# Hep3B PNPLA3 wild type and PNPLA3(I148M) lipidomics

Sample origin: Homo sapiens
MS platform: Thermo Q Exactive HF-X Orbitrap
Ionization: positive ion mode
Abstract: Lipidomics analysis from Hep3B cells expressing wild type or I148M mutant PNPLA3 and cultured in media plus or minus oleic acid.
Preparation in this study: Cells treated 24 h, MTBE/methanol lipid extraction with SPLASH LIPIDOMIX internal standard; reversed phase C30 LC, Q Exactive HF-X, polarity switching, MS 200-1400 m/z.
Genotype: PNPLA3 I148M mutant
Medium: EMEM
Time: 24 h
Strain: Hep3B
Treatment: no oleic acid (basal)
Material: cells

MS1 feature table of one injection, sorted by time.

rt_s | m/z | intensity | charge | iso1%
1303 | 680.634 | 1.9e6 | - | -
1303 | 663.608 | 1.3e6 | - | -
1304 | 972.894 | 5.7e6 | 1 | 59
1304 | 674.671 | 4.3e6 | - | -
1304 | 1316.296 | 2.6e6 | - | -
1304 | 1950.860 | 2.2e6 | 1 | 127
1304 | 214.482 | 1.7e6 | - | -
1304 | 702.536 | 9.9e5 | - | -
1304 | 302.791 | 9.1e5 | - | -
1305 | 1309.250 | 6.1e6 | 1 | 93
1305 | 233.226 | 5.9e6 | 1 | 15
1305 | 313.288 | 3.0e6 | 1 | 30
1305 | 299.273 | 2.0e6 | - | -
1305 | 219.760 | 1.9e6 | - | -
1305 | 255.210 | 1.6e6 | - | -
1305 | 1354.300 | 1.4e6 | - | -
1305 | 249.257 | 1.3e6 | - | -
1305 | 219.872 | 1.3e6 | - | -
1305 | 219.649 | 1.3e6 | - | -
1305 | 271.242 | 1.2e6 | - | -
1305 | 231.210 | 1.2e6 | - | -
1305 | 367.336 | 8.9e5 | - | -
1306 | 229.195 | 6.5e6 | 1 | 20
1306 | 247.242 | 6.3e6 | 1 | 24
1306 | 201.164 | 4.9e6 | 1 | 24
1306 | 203.179 | 4.7e6 | 1 | 17
1306 | 367.286 | 4.6e6 | - | -
1306 | 219.211 | 4.6e6 | - | -
1306 | 371.433 | 4.5e6 | - | -
1306 | 261.257 | 4.2e6 | 1 | 22
1306 | 217.195 | 4.0e6 | - | -
1306 | 651.606 | 3.1e6 | 1 | 44
1306 | 673.589 | 2.9e6 | - | -
1306 | 245.226 | 2.8e6 | - | -
1306 | 327.304 | 2.0e6 | - | -
1306 | 285.257 | 2.0e6 | - | -
1306 | 207.211 | 2.0e6 | - | -
1306 | 205.195 | 1.7e6 | - | -
1306 | 368.280 | 1.5e6 | - | -
1306 | 372.445 | 1.4e6 | - | -
1306 | 681.483 | 1.3e6 | - | -
1307 | 218.978 | 2.5e6 | - | -
1307 | 219.089 | 2.0e6 | - | -
1307 | 221.226 | 1.9e6 | - | -
1307 | 218.866 | 1.8e6 | 3 | 58
1307 | 235.242 | 1.6e6 | - | -
1307 | 760.673 | 1.5e6 | - | -
1307 | 1305.346 | 1.4e6 | - | -
1307 | 584.473 | 1.3e6 | - | -
1307 | 724.659 | 1.2e6 | - | -
1307 | 218.984 | 1.0e6 | - | -
1307 | 732.549 | 7.9e5 | - | -
1308 | 1324.181 | 3.5e6 | 1 | 114
1308 | 1353.298 | 2.9e6 | - | -
1308 | 689.563 | 8.7e5 | - | -
1309 | 1975.798 | 2.6e6 | - | -
1309 | 674.592 | 1.7e6 | - | -
1309 | 408.368 | 8.3e5 | - | -
1309 | 686.655 | 5.9e5 | - | -
1310 | 1062.941 | 2.1e6 | 1 | 69
1310 | 925.818 | 1.4e6 | 1 | 66
1311 | 663.453 | 5.0e6 | 1 | 40
1311 | 1301.264 | 4.5e6 | 1 | 51
1311 | 1276.190 | 3.1e6 | 1 | 105
1311 | 1333.247 | 1.9e6 | 1 | 75
1311 | 1397.281 | 1.4e6 | 1 | 90
1311 | 725.610 | 1.0e6 | - | -
1311 | 1958.835 | 8.8e5 | - | -
1311 | 672.525 | 7.6e5 | - | -
1311 | 1006.861 | 6.8e5 | - | -
1311 | 1036.925 | 4.0e6 | 1 | 85
1311 | 723.511 | 1.2e6 | - | -
1312 | 1897.743 | 6.1e6 | 1 | 69
1312 | 210.306 | 4.1e6 | - | -
1312 | 1931.820 | 3.9e6 | 1 | 115
1312 | 1272.153 | 3.9e6 | 1 | 89
1312 | 993.936 | 3.6e6 | 1 | 57
1312 | 210.417 | 3.0e6 | - | -
1312 | 210.194 | 3.0e6 | 3 | 51
1312 | 1034.911 | 2.4e6 | 1 | 80
1312 | 737.695 | 2.0e6 | 1 | 54
1312 | 210.312 | 1.8e6 | - | -
1312 | 386.378 | 1.8e6 | - | -
1312 | 301.289 | 1.6e6 | - | -
1312 | 864.838 | 1.5e6 | 1 | 57
1312 | 210.201 | 1.4e6 | - | -
1312 | 210.424 | 1.4e6 | - | -
1312 | 743.641 | 6.9e5 | - | -
1312 | 725.655 | 5.3e5 | - | -
1313 | 1027.912 | 1.2e6 | - | -
1313 | 1290.209 | 9.5e5 | 1 | 100
1313 | 698.644 | 6.5e5 | - | -
1314 | 1996.854 | 3.3e6 | 1 | 73
1314 | 1995.850 | 1.7e6 | - | -
1314 | 900.804 | 8.0e5 | - | -
1314 | 716.630 | 5.1e5 | - | -
1314 | 591.570 | 5.0e5 | - | -
1315 | 1008.895 | 6.2e6 | 1 | 95
1315 | 1475.328 | 6.1e6 | 1 | 88
1315 | 751.636 | 5.4e6 | 1 | 63
1315 | 729.658 | 3.2e6 | 1 | 52
1315 | 1906.805 | 1.7e6 | 1 | 64
1315 | 1376.219 | 1.3e6 | 1 | 100
1315 | 1399.289 | 8.7e5 | - | -
1315 | 527.434 | 5.3e5 | - | -
1316 | 838.821 | 1.6e6 | 1 | 65
1316 | 767.610 | 1.5e6 | 1 | 71
1316 | 273.185 | 1.2e6 | - | -
1316 | 420.318 | 1.0e6 | - | -
1316 | 603.535 | 6.0e5 | - | -
1317 | 1281.218 | 2.7e6 | 1 | 81
1317 | 991.865 | 2.2e6 | 1 | 77
1317 | 998.910 | 1.1e6 | 1 | 68
1317 | 1007.841 | 9.8e5 | - | -
1317 | 1042.935 | 7.5e5 | - | -
1318 | 687.630 | 3.9e6 | 1 | 32
1318 | 1016.920 | 3.0e6 | 1 | 73
1318 | 577.519 | 2.1e6 | 1 | 44
1318 | 1385.283 | 1.7e6 | 1 | 76
1318 | 1903.758 | 9.1e5 | 1 | 123
1318 | 969.662 | 8.1e5 | - | -
1318 | 1001.918 | 8.0e5 | - | -
1318 | 659.599 | 7.4e5 | 1 | 56
1318 | 952.244 | 6.9e5 | - | -
1318 | 983.828 | 6.4e5 | - | -
1319 | 981.822 | 3.0e6 | - | -
1319 | 670.651 | 1.2e6 | - | -
1319 | 1947.846 | 1.1e6 | 1 | 122
1319 | 537.535 | 9.0e5 | - | -
1319 | 746.563 | 8.4e5 | - | -
1319 | 1301.194 | 7.1e5 | - | -
1319 | 420.332 | 5.0e5 | - | -
1320 | 1012.924 | 5.9e6 | 1 | 61
1320 | 661.613 | 4.5e6 | 1 | 41
1320 | 1310.253 | 3.6e6 | 1 | 60
1320 | 1335.264 | 2.3e6 | 1 | 99
1320 | 656.634 | 2.1e6 | 1 | 43
1320 | 551.503 | 1.8e6 | 1 | 35
1320 | 1934.840 | 1.7e6 | 1 | 96
1320 | 1959.850 | 1.4e6 | 1 | 151
1320 | 565.566 | 1.1e6 | - | -
1320 | 1278.209 | 1.0e6 | 1 | 108
1320 | 713.655 | 9.0e5 | - | -
1320 | 1877.741 | 7.5e5 | 1 | 126
1320 | 1034.971 | 7.4e5 | - | -
1320 | 743.677 | 7.0e5 | - | -
1320 | 1973.864 | 6.3e5 | 1 | 135
1320 | 397.382 | 5.7e5 | - | -
1320 | 1033.967 | 5.3e5 | - | -
1320 | 399.250 | 5.2e5 | - | -
1320 | 667.662 | 5.1e5 | - | -
1320 | 1326.204 | 1.1e6 | 1 | 92
1320 | 1599.496 | 1.0e6 | 1 | 111
1320 | 1304.222 | 7.4e5 | 1 | 96
1320 | 1985.864 | 6.8e5 | 1 | 162
1320 | 468.389 | 6.8e5 | - | -
1320 | 1425.314 | 5.9e5 | 1 | 107
1320 | 1575.488 | 5.0e5 | - | -
1321 | 1347.265 | 5.8e6 | 1 | 124
1321 | 990.905 | 3.3e6 | 1 | 67
1321 | 1411.295 | 3.2e6 | 1 | 122
1321 | 955.808 | 2.8e6 | 1 | 59
1321 | 935.772 | 1.1e6 | - | -
1321 | 383.331 | 8.7e5 | - | -
1321 | 935.794 | 8.3e5 | - | -
1321 | 935.972 | 7.9e5 | - | -
1321 | 989.863 | 7.6e5 | - | -
1321 | 739.573 | 7.6e5 | - | -
1321 | 369.379 | 7.4e5 | - | -
1321 | 637.624 | 6.4e5 | - | -
1322 | 1437.311 | 5.8e6 | 1 | 104
1322 | 1527.359 | 4.1e6 | 1 | 133
1322 | 777.651 | 4.0e6 | 1 | 62
1322 | 718.646 | 2.2e6 | 1 | 52
1322 | 605.550 | 1.6e6 | 1 | 41
1322 | 633.581 | 1.6e6 | 1 | 50
1322 | 793.625 | 1.3e6 | 1 | 80
1322 | 755.670 | 1.1e6 | - | -
1322 | 926.576 | 1.1e6 | - | -
1322 | 1851.726 | 9.0e5 | 1 | 112
1322 | 512.416 | 8.5e5 | - | -
1322 | 927.566 | 6.2e5 | - | -
1322 | 204.098 | 6.0e5 | - | -
1322 | 944.311 | 5.9e5 | - | -
1322 | 828.722 | 5.8e5 | - | -
1322 | 790.589 | 5.8e5 | - | -
1322 | 708.665 | 5.3e5 | - | -
1322 | 699.637 | 4.9e5 | - | -
1322 | 328.284 | 4.9e5 | - | -
1323 | 683.608 | 4.2e6 | - | -
1323 | 1689.543 | 2.2e6 | 1 | 120
1323 | 1553.375 | 2.0e6 | 1 | 109
1323 | 313.143 | 1.3e6 | - | -
1323 | 943.295 | 1.0e6 | - | -
1323 | 1463.327 | 9.5e5 | 1 | 103
1323 | 1715.558 | 9.5e5 | 1 | 112
1323 | 1028.915 | 8.4e5 | - | -
1323 | 1050.943 | 6.8e5 | - | -
1324 | 734.681 | 2.1e6 | 1 | 51
1324 | 1665.533 | 9.0e5 | - | -
1324 | 825.723 | 6.0e5 | - | -
1324 | 1399.296 | 5.4e5 | 1 | 112
1325 | 635.597 | 5.2e6 | 1 | 42
1325 | 803.667 | 1.5e6 | 1 | 53
1325 | 1825.712 | 1.4e6 | 1 | 102
1325 | 760.696 | 9.6e5 | 1 | 70
1325 | 900.907 | 9.2e5 | - | -
1325 | 1573.481 | 6.7e5 | - | -
1325 | 689.641 | 4.9e5 | - | -
1326 | 964.890 | 5.3e6 | 1 | 67
1326 | 607.566 | 4.9e6 | 1 | 41
1326 | 579.535 | 3.8e6 | 1 | 33
1326 | 929.793 | 3.3e6 | 1 | 64
1326 | 1038.942 | 2.9e6 | - | -
1326 | 1799.693 | 1.6e6 | 1 | 161
1326 | 290.269 | 7.3e5 | - | -
1326 | 681.596 | 6.6e5 | 1 | 53
1326 | 659.513 | 5.4e5 | - | -
1327 | 1283.232 | 1.0e6 | 1 | 75
1327 | 663.639 | 9.1e5 | 1 | 60
1327 | 371.368 | 8.5e5 | - | -
1327 | 639.582 | 8.3e5 | - | -
1327 | 352.246 | 7.8e5 | - | -
1327 | 512.301 | 7.6e5 | - | -
1327 | 1022.912 | 7.0e5 | 1 | 63
1328 | 748.697 | 1.2e6 | 1 | 58
1328 | 1024.926 | 9.3e5 | 1 | 71
1328 | 1547.465 | 8.4e5 | 1 | 111
1328 | 1295.235 | 5.6e6 | 1 | 94
1328 | 1933.835 | 1.2e6 | 1 | 138
1328 | 656.634 | 1.1e6 | 1 | 44
1328 | 1300.188 | 8.5e5 | 1 | 102
1329 | 1361.283 | 1.5e6 | 1 | 80
1329 | 979.866 | 1.3e6 | 1 | 75
1330 | 1030.937 | 5.2e5 | 1 | 83
1331 | 953.851 | 1.4e6 | 1 | 69
1331 | 1004.923 | 6.1e5 | 1 | 63
1332 | 1090.973 | 8.0e5 | 1 | 81
1332 | 969.891 | 5.6e5 | - | -
1333 | 998.911 | 9.3e5 | 1 | 66
1334 | 786.711 | 6.7e5 | 1 | 69
1335 | 752.691 | 1.3e6 | 1 | 60
1335 | 509.475 | 6.7e5 | 1 | 35
1335 | 942.886 | 6.0e5 | 1 | 61
1336 | 1047.983 | 5.0e6 | 1 | 72
1336 | 1349.281 | 4.0e6 | 1 | 106
1336 | 1380.247 | 3.7e6 | 1 | 117
1336 | 1358.271 | 3.1e6 | 1 | 96
1336 | 257.226 | 2.0e6 | - | -
1336 | 287.273 | 1.9e6 | - | -
1336 | 259.242 | 1.7e6 | 1 | 22
1336 | 215.179 | 1.6e6 | 1 | 16
1336 | 247.242 | 1.5e6 | - | -
1336 | 679.637 | 1.4e6 | 1 | 48
1336 | 273.257 | 1.2e6 | - | -
1336 | 229.195 | 1.2e6 | - | -
1336 | 367.285 | 1.0e6 | - | -
1336 | 203.179 | 1.0e6 | - | -
1336 | 371.435 | 9.9e5 | - | -
1336 | 219.211 | 8.7e5 | - | -
1336 | 217.195 | 8.7e5 | - | -
1336 | 717.594 | 7.9e5 | - | -
1336 | 285.242 | 7.0e5 | - | -
1336 | 1396.227 | 6.5e5 | 1 | 99
1336 | 918.884 | 6.1e5 | 1 | 81
1337 | 852.799 | 5.3e6 | - | -
1337 | 902.817 | 4.9e6 | 1 | 72
1337 | 824.770 | 4.2e6 | - | -
1337 | 904.831 | 3.9e6 | - | -
1337 | 848.770 | 3.6e6 | 1 | 53
1337 | 419.315 | 3.4e6 | - | -
1337 | 822.754 | 3.2e6 | - | -
1337 | 243.211 | 2.4e6 | 1 | 21
1337 | 313.321 | 2.2e6 | 1 | 19
1337 | 233.226 | 1.1e6 | - | -
1337 | 760.583 | 9.6e5 | - | -
1337 | 261.257 | 6.6e5 | - | -
1337 | 1266.131 | 5.5e5 | - | -
1337 | 481.443 | 5.0e5 | - | -
1337 | 722.681 | 5.3e6 | 1 | 63
1337 | 1401.313 | 4.7e6 | 1 | 111
1337 | 892.869 | 3.5e6 | 1 | 65
1337 | 282.279 | 1.1e6 | - | -
1337 | 619.601 | 9.6e5 | 1 | 49
1337 | 403.232 | 7.1e5 | - | -
1337 | 371.315 | 6.2e5 | - | -
1337 | 1431.334 | 5.4e5 | - | -
1338 | 1036.926 | 2.5e6 | 1 | 86
1338 | 1019.896 | 7.7e5 | 1 | 74
1338 | 927.832 | 6.4e5 | - | -
1339 | 1064.957 | 2.5e6 | 1 | 79
1339 | 715.661 | 5.8e5 | - | -
1339 | 753.652 | 5.6e5 | - | -
1339 | 754.655 | 5.2e5 | - | -
1339 | 1480.362 | 5.1e5 | 1 | 55
1340 | 1038.941 | 4.6e6 | 1 | 78
1340 | 993.882 | 3.8e6 | 1 | 78
1340 | 866.853 | 3.5e6 | 1 | 71
1340 | 593.587 | 2.1e6 | 1 | 37
1340 | 1009.856 | 1.4e6 | 1 | 56
1340 | 1044.952 | 1.4e6 | 1 | 66
1340 | 1453.343 | 1.1e6 | 1 | 134
1341 | 747.660 | 1.1e6 | - | -
1341 | 1352.293 | 9.0e5 | - | -
1342 | 779.667 | 1.7e6 | 1 | 59
1342 | 1642.546 | 6.0e5 | 1 | 59
1342 | 537.507 | 5.6e5 | - | -
1343 | 391.284 | 1.3e6 | - | -
1343 | 203.179 | 1.3e6 | - | -
1343 | 214.481 | 8.7e5 | - | -
1343 | 661.613 | 6.8e5 | - | -
1343 | 285.257 | 6.6e5 | - | -
1343 | 795.642 | 6.4e5 | - | -
1343 | 757.687 | 5.1e5 | - | -
1344 | 243.211 | 3.7e6 | 1 | 17
1344 | 1980.844 | 2.7e6 | 1 | 135
1344 | 257.226 | 2.7e6 | 1 | 25
1344 | 259.242 | 2.3e6 | 1 | 21
1344 | 287.273 | 2.0e6 | 1 | 25
1344 | 215.179 | 1.9e6 | 1 | 19
1344 | 219.650 | 1.8e6 | - | -
1344 | 247.242 | 1.6e6 | - | -
1344 | 1021.966 | 1.6e6 | 1 | 89
1344 | 233.226 | 1.4e6 | - | -
1344 | 273.257 | 1.4e6 | - | -
1344 | 229.195 | 1.3e6 | - | -
1344 | 737.695 | 1.3e6 | - | -
1344 | 219.761 | 1.2e6 | - | -
1344 | 217.195 | 1.1e6 | - | -
1344 | 219.538 | 1.1e6 | 3 | 50
1344 | 1005.857 | 1.1e6 | - | -
1344 | 219.211 | 1.1e6 | 3 | 42
1344 | 261.257 | 9.1e5 | - | -
1344 | 201.164 | 8.8e5 | - | -
1344 | 313.289 | 8.5e5 | - | -
1344 | 205.195 | 7.3e5 | - | -
1344 | 245.226 | 7.0e5 | - | -
1344 | 688.520 | 6.9e5 | - | -
1344 | 219.656 | 6.8e5 | - | -
1344 | 424.363 | 6.5e5 | 1 | 32
1344 | 386.378 | 5.5e5 | - | -
1345 | 1328.217 | 4.0e6 | 1 | 99
1345 | 1012.926 | 4.9e6 | 1 | 61
1345 | 338.341 | 1.4e6 | - | -
1345 | 256.263 | 1.0e6 | - | -
1345 | 727.673 | 7.1e5 | - | -
1345 | 736.697 | 5.3e5 | - | -
1345 | 1379.293 | 5.1e5 | - | -
1347 | 1363.296 | 1.4e6 | 1 | 113
1347 | 1615.529 | 1.2e6 | 1 | 133
1347 | 383.367 | 2.0e6 | 1 | 35
1347 | 689.644 | 1.7e6 | 1 | 41
1347 | 1337.281 | 7.4e5 | 1 | 104
1347 | 971.707 | 6.8e5 | - | -
1347 | 954.234 | 6.6e5 | - | -
1348 | 1018.937 | 3.3e6 | 1 | 66
1348 | 668.616 | 1.8e6 | - | -
1348 | 577.519 | 1.5e6 | 1 | 46
1348 | 1907.785 | 7.2e5 | 1 | 114
1348 | 1005.954 | 6.2e5 | - | -
1349 | 1028.965 | 1.2e6 | 1 | 97
1349 | 1881.770 | 6.3e5 | 1 | 116
1349 | 986.884 | 5.9e5 | - | -
1350 | 800.727 | 4.9e6 | 1 | 69
1350 | 717.612 | 9.7e5 | - | -
1350 | 384.326 | 9.6e5 | - | -
1350 | 1377.311 | 8.7e5 | 1 | 114
1350 | 579.535 | 7.5e5 | - | -
1350 | 681.594 | 5.5e5 | - | -
1350 | 635.598 | 5.4e5 | - | -
1351 | 992.921 | 3.2e6 | 1 | 65
1351 | 663.629 | 2.8e6 | 1 | 50
1351 | 957.825 | 2.1e6 | 1 | 61
1351 | 551.503 | 1.7e6 | 1 | 33
1351 | 710.681 | 1.1e6 | 1 | 53
1351 | 1403.328 | 7.4e5 | 1 | 94
1351 | 906.886 | 6.5e5 | 1 | 60
1351 | 1856.761 | 6.4e5 | 1 | 73
1351 | 1630.548 | 6.3e5 | 1 | 35
1352 | 1002.943 | 5.7e6 | 1 | 74
1353 | 826.743 | 6.4e6 | 1 | 68
1355 | 1172.959 | 7.4e5 | 1 | 88
1355 | 1066.974 | 5.7e5 | - | -
1357 | 1283.069 | 1.0e6 | 1 | 105
1358 | 998.892 | 1.3e6 | 1 | 75
1360 | 750.712 | 2.1e6 | - | -
1360 | 1417.344 | 6.6e5 | 1 | 110
1360 | 946.915 | 5.5e5 | - | -
1361 | 1042.975 | 2.1e6 | 1 | 81
1361 | 981.884 | 7.8e5 | 1 | 80
1361 | 760.690 | 5.8e5 | - | -
1362 | 1263.187 | 1.2e6 | 1 | 102
1362 | 947.915 | 6.4e5 | 1 | 54
1363 | 647.634 | 9.4e5 | 1 | 43
1364 | 920.900 | 4.1e6 | 1 | 62
1364 | 955.867 | 6.9e5 | 1 | 65
1366 | 1212.989 | 1.8e6 | 1 | 94
1366 | 243.211 | 6.1e5 | - | -
1367 | 1436.310 | 1.9e6 | 1 | 127
1367 | 1076.014 | 1.2e6 | 1 | 73
